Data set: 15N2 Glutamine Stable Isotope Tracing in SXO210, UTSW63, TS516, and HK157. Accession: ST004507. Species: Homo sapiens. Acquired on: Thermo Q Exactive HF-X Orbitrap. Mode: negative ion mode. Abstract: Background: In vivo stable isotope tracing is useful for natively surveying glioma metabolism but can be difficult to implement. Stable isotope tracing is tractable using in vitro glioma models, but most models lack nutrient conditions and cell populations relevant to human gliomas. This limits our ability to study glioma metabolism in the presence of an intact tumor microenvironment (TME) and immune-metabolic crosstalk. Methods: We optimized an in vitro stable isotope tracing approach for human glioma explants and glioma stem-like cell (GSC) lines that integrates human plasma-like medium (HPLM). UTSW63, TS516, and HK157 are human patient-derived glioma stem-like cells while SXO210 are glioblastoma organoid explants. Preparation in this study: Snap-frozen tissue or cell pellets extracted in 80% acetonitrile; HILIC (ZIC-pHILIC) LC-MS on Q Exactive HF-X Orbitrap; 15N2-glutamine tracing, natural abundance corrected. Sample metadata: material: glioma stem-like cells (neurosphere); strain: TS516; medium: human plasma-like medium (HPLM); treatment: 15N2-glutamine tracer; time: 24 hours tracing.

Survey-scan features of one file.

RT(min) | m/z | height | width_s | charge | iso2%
2.74 | 236.096 | 7.8e4 | 28 | - | -
2.74 | 180.981 | 7.1e4 | 9 | - | -
2.74 | 163.015 | 5.2e4 | 15 | - | -
2.76 | 273.065 | 4.6e4 | 16 | - | -
2.76 | 87.047 | 4.3e4 | 14 | - | -
2.76 | 141.047 | 4.1e4 | 59 | - | -
2.76 | 230.913 | 3.7e4 | 40 | - | -
2.76 | 744.555 | 3.6e4 | 16 | - | -
2.78 | 94.997 | 1.5e5 | 9 | - | -
2.78 | 185.056 | 5.6e4 | 9 | - | -
2.78 | 164.049 | 4.7e4 | 39 | - | -
2.80 | 213.018 | 1.6e5 | 20 | - | -
2.80 | 187.097 | 4.7e4 | 66 | - | -
2.80 | 241.885 | 3.7e4 | 11 | - | -
2.82 | 105.920 | 2.4e5 | 9 | - | -
2.82 | 103.921 | 1.1e5 | 7 | - | -
2.82 | 152.939 | 1.0e5 | 96 | - | -
2.82 | 185.014 | 6.9e4 | 33 | - | -
2.82 | 212.029 | 5.2e4 | 32 | - | -
2.84 | 124.973 | 2.1e5 | 12 | - | -
2.84 | 127.003 | 8.1e4 | 78 | - | -
2.84 | 101.042 | 5.6e4 | 22 | - | -
2.84 | 141.013 | 4.1e4 | 33 | - | -
2.84 | 101.923 | 3.7e4 | 6 | - | -
2.84 | 107.920 | 3.6e4 | 9 | - | -
2.84 | 223.919 | 3.5e4 | 29 | - | -
2.86 | 138.987 | 2.4e5 | 97 | - | -
2.86 | 185.998 | 4.8e4 | 9 | - | -
2.86 | 103.040 | 4.3e4 | 6 | - | -
2.88 | 384.959 | 9.6e4 | 14 | - | -
2.88 | 157.989 | 9.4e4 | 78 | - | -
2.88 | 212.015 | 8.5e4 | 54 | - | -
2.88 | 186.077 | 6.1e4 | 102 | - | -
2.88 | 174.964 | 6.1e4 | 13 | - | -
2.88 | 385.114 | 5.7e4 | 11 | - | -
2.88 | 168.993 | 5.5e4 | 6 | - | -
2.88 | 340.203 | 4.5e4 | 21 | - | -
2.88 | 599.320 | 4.1e4 | 11 | - | -
2.88 | 156.944 | 3.6e4 | 29 | - | -
2.90 | 124.974 | 1.5e5 | 9 | - | -
2.90 | 94.964 | 1.3e5 | 6 | - | -
2.90 | 236.021 | 5.5e4 | 13 | - | -
2.90 | 101.079 | 5.4e4 | 12 | - | -
2.90 | 310.902 | 5.0e4 | 39 | - | -
2.90 | 123.020 | 4.1e4 | 13 | - | -
2.90 | 209.003 | 3.8e4 | 11 | - | -
2.90 | 168.999 | 3.8e4 | 11 | - | -
2.92 | 160.015 | 2.0e5 | 70 | - | -
2.92 | 99.006 | 1.4e5 | 103 | - | -
2.92 | 232.979 | 5.6e4 | 54 | - | -
2.92 | 71.014 | 4.1e4 | 75 | - | -
2.92 | 141.048 | 4.1e4 | 43 | - | -
2.94 | 115.040 | 5.9e5 | 20 | 1 | -
2.94 | 125.025 | 2.1e5 | 8 | - | -
2.94 | 168.066 | 1.9e5 | 19 | - | -
2.94 | 169.030 | 1.2e5 | 12 | - | -
2.94 | 212.079 | 1.1e5 | 11 | - | -
2.94 | 139.975 | 6.4e4 | 9 | - | -
2.94 | 101.981 | 6.3e4 | 102 | - | -
2.94 | 223.031 | 6.0e4 | 50 | - | -
2.94 | 391.004 | 5.7e4 | 29 | - | -
2.94 | 187.026 | 4.4e4 | 14 | - | -
2.94 | 254.874 | 4.0e4 | 78 | - | -
2.94 | 145.050 | 3.6e4 | 65 | - | -
2.96 | 154.947 | 4.5e5 | 63 | - | -
2.96 | 195.042 | 2.1e5 | 125 | - | -
2.96 | 137.996 | 5.7e4 | 99 | - | -
2.96 | 223.098 | 5.0e4 | 36 | - | -
2.96 | 269.248 | 4.3e4 | 39 | - | -
2.96 | 186.933 | 4.3e4 | 75 | - | -
2.96 | 180.926 | 4.0e4 | 16 | - | -
2.96 | 177.983 | 3.8e4 | 46 | - | -
2.96 | 110.025 | 3.8e4 | 14 | - | -
2.98 | 204.913 | 1.6e5 | 88 | - | -
2.98 | 220.887 | 1.2e5 | 85 | - | -
2.98 | 77.969 | 6.6e4 | 40 | - | -
2.98 | 214.145 | 6.5e4 | 34 | - | -
2.98 | 376.033 | 6.4e4 | 36 | - | -
2.98 | 178.963 | 5.2e4 | 71 | - | -
2.98 | 135.045 | 4.8e4 | 28 | - | -
2.98 | 194.020 | 4.5e4 | 84 | - | -
2.98 | 91.040 | 4.1e4 | 12 | - | -
2.98 | 185.998 | 3.9e4 | 6 | - | -
3.00 | 213.018 | 1.3e5 | 12 | - | -
3.00 | 241.217 | 7.9e4 | 50 | - | -
3.00 | 375.030 | 7.4e4 | 23 | - | -
3.00 | 292.891 | 7.3e4 | 49 | - | -
3.00 | 110.036 | 6.7e4 | 70 | - | -
3.00 | 150.056 | 5.4e4 | 15 | - | -
3.02 | 134.973 | 3.1e5 | 102 | - | -
3.02 | 124.973 | 2.2e5 | 14 | - | -
3.02 | 94.963 | 1.7e5 | 14 | - | -
3.02 | 94.979 | 7.9e4 | 19 | - | -
3.02 | 355.044 | 5.7e4 | 21 | - | -
3.02 | 101.042 | 5.6e4 | 19 | - | -
3.02 | 116.962 | 5.0e4 | 41 | - | -
3.02 | 125.007 | 4.7e4 | 12 | - | -
3.02 | 220.944 | 4.7e4 | 84 | - | -
3.02 | 292.917 | 3.7e4 | 26 | - | -
3.04 | 168.948 | 1.3e5 | 14 | - | -
3.04 | 211.963 | 1.1e5 | 14 | - | -
3.04 | 194.937 | 8.4e4 | 96 | - | -
3.04 | 108.902 | 7.4e4 | 84 | - | -
3.04 | 110.899 | 5.6e4 | 43 | - | -
3.04 | 89.043 | 3.7e4 | 18 | - | -
3.04 | 73.041 | 3.6e4 | 6 | - | -
3.04 | 218.030 | 3.6e4 | 13 | - | -
3.06 | 179.021 | 6.9e5 | 61 | - | -
3.06 | 119.947 | 2.8e5 | 54 | - | -
3.06 | 173.957 | 2.0e5 | 71 | - | -
3.06 | 212.016 | 1.0e5 | 39 | - | -
3.06 | 152.986 | 9.4e4 | 13 | - | -
3.06 | 94.998 | 8.7e4 | 9 | - | -
3.06 | 169.031 | 7.0e4 | 8 | - | -
3.06 | 212.080 | 5.7e4 | 8 | - | -
3.06 | 124.992 | 4.1e4 | 9 | - | -
3.06 | 136.045 | 3.9e4 | 7 | - | -
3.06 | 243.016 | 3.7e4 | 21 | - | -
3.07 | 176.983 | 5.5e5 | 103 | - | -
3.07 | 92.928 | 1.7e5 | 80 | - | -
3.07 | 224.863 | 9.1e4 | 64 | - | -
3.07 | 212.027 | 7.6e4 | 53 | - | -
3.07 | 190.895 | 6.2e4 | 35 | - | -
3.07 | 384.987 | 6.0e4 | 12 | - | -
3.07 | 278.845 | 4.5e4 | 49 | - | -
3.07 | 73.031 | 3.9e4 | 8 | - | -
3.09 | 168.031 | 2.3e5 | 137 | - | -
3.09 | 174.964 | 5.0e4 | 15 | - | -
3.09 | 160.969 | 4.8e4 | 85 | - | -
3.11 | 185.014 | 8.9e4 | 25 | - | -
3.11 | 208.065 | 8.9e4 | 82 | - | -
3.11 | 225.007 | 4.9e4 | 48 | - | -
3.11 | 154.966 | 4.6e4 | 47 | - | -
3.11 | 160.935 | 4.3e4 | 48 | - | -
3.11 | 185.118 | 4.2e4 | 30 | - | -
3.13 | 340.203 | 4.2e4 | 15 | - | -
3.13 | 262.871 | 4.0e4 | 19 | - | -
3.13 | 141.013 | 3.9e4 | 33 | - | -
3.13 | 786.529 | 3.8e4 | 20 | - | -
3.15 | 194.940 | 1.2e5 | 74 | - | -
3.15 | 150.947 | 6.5e4 | 82 | - | -
3.15 | 142.957 | 6.0e4 | 13 | - | -
3.15 | 185.082 | 5.9e4 | 34 | - | -
3.15 | 78.967 | 4.9e4 | 40 | - | -
3.15 | 180.024 | 4.8e4 | 84 | - | -
3.15 | 212.874 | 3.7e4 | 29 | - | -
3.15 | 885.550 | 3.5e4 | 15 | - | -
3.17 | 116.972 | 9.1e4 | 87 | - | -
3.17 | 166.016 | 7.0e4 | 20 | - | -
3.17 | 246.890 | 6.1e4 | 33 | - | -
3.17 | 269.043 | 3.9e4 | 39 | - | -
3.17 | 146.024 | 3.6e4 | 30 | - | -
3.17 | 214.028 | 3.6e4 | 62 | - | -
3.19 | 125.025 | 2.2e5 | 11 | - | -
3.19 | 185.056 | 6.3e4 | 9 | - | -
3.19 | 254.906 | 5.2e4 | 36 | - | -
3.19 | 88.048 | 3.9e4 | 36 | - | -
3.19 | 170.910 | 3.6e4 | 16 | - | -
3.21 | 158.989 | 6.9e4 | 68 | - | -
3.21 | 73.041 | 5.8e4 | 13 | - | -
3.21 | 123.020 | 4.4e4 | 25 | - | -
3.21 | 205.026 | 4.3e4 | 35 | - | -
3.21 | 186.041 | 4.2e4 | 107 | - | -
3.21 | 170.996 | 4.1e4 | 67 | - | -
3.23 | 198.965 | 5.2e4 | 36 | - | -
3.23 | 151.040 | 3.9e4 | 25 | - | -
3.23 | 744.555 | 3.5e4 | 21 | - | -
3.25 | 254.961 | 1.1e5 | 52 | - | -
3.25 | 125.996 | 9.5e4 | 66 | - | -
3.25 | 196.900 | 7.0e4 | 59 | - | -
3.25 | 159.031 | 6.3e4 | 84 | - | -
3.25 | 155.947 | 5.0e4 | 34 | - | -
3.25 | 120.020 | 4.7e4 | 75 | - | -
3.25 | 163.971 | 4.6e4 | 26 | - | -
3.25 | 108.983 | 4.6e4 | 8 | - | -
3.25 | 192.903 | 4.0e4 | 68 | - | -
3.25 | 136.969 | 3.9e4 | 46 | - | -
3.25 | 266.151 | 3.5e4 | 36 | - | -
3.27 | 196.064 | 4.6e5 | 21 | - | -
3.27 | 232.924 | 2.0e5 | 59 | - | -
3.27 | 198.954 | 1.2e5 | 89 | - | -
3.27 | 309.170 | 6.2e4 | 39 | - | -
3.27 | 140.986 | 6.0e4 | 12 | - | -
3.27 | 270.880 | 5.8e4 | 47 | - | -
3.27 | 157.994 | 5.3e4 | 43 | - | -
3.27 | 314.927 | 4.9e4 | 44 | - | -
3.27 | 233.041 | 4.4e4 | 56 | - | -
3.27 | 298.156 | 4.3e4 | 12 | - | -
3.27 | 198.013 | 3.8e4 | 60 | - | -
3.27 | 202.907 | 3.7e4 | 33 | - | -
3.29 | 192.957 | 2.6e5 | 91 | - | -
3.29 | 149.994 | 2.4e5 | 97 | - | -
3.29 | 136.943 | 1.6e5 | 71 | - | -
3.29 | 213.018 | 1.5e5 | 18 | - | -
3.29 | 227.201 | 1.1e5 | 21 | - | -
3.29 | 270.935 | 1.0e5 | 62 | - | -
3.29 | 156.955 | 9.2e4 | 77 | - | -
3.29 | 137.991 | 5.9e4 | 76 | - | -
3.29 | 887.566 | 5.9e4 | 25 | - | -
3.29 | 185.998 | 5.2e4 | 38 | - | -
